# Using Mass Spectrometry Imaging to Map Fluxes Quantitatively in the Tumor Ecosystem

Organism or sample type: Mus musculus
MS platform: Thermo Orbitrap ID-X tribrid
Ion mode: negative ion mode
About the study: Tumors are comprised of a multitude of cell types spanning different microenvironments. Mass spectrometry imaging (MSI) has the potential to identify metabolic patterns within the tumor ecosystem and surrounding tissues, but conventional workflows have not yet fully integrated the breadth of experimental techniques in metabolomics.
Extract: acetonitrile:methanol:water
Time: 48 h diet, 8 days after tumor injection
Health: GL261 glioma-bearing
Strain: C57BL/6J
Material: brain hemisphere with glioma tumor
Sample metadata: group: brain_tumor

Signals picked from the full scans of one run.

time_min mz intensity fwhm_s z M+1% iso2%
9.01 130.087 3.2e3 23 - - -
9.01 80.965 3.2e3 30 - - -
9.01 166.975 2.4e3 9 - - -
9.04 166.054 6.8e3 27 - - -
9.04 320.978 3.3e3 9 - - -
9.04 163.025 2.8e3 9 - - -
9.04 87.003 2.4e3 23 - - -
9.04 195.906 2.3e3 21 - - -
9.04 147.030 1.9e3 21 - - -
9.07 116.928 3.1e4 36 - - -
9.07 91.021 2.7e4 40 - - -
9.07 129.019 3.1e3 15 - - -
9.10 548.869 1.2e4 55 - - -
9.10 585.048 6.2e3 11 1 43 49
9.10 105.936 5.6e3 17 - - -
9.10 100.986 5.2e3 17 - - -
9.10 590.062 5.1e3 17 - - -
9.10 592.071 4.9e3 13 - - -
9.10 144.975 4.0e3 52 - - -
9.10 588.056 3.9e3 13 - - -
9.10 121.041 3.3e3 38 - - -
9.10 91.040 2.8e3 19 - - -
9.10 454.021 2.7e3 13 - - -
9.10 584.044 2.5e3 9 - - -
9.10 594.078 2.4e3 11 - - -
9.10 256.947 2.3e3 89 - - -
9.10 179.056 2.1e3 8 - - -
9.10 582.037 2.0e3 6 - - -
9.13 93.001 2.9e4 8 - - -
9.13 112.052 1.5e4 145 - - -
9.13 591.069 5.8e3 11 - - -
9.13 123.902 5.7e3 23 - - -
9.13 99.926 5.5e3 30 - - -
9.13 93.019 4.5e3 36 - - -
9.13 588.059 3.5e3 9 - - -
9.13 589.062 3.5e3 13 - - -
9.13 99.020 3.4e3 19 - - -
9.13 117.929 3.3e3 32 - - -
9.13 77.970 2.1e3 28 - - -
9.16 175.960 8.4e3 36 - - -
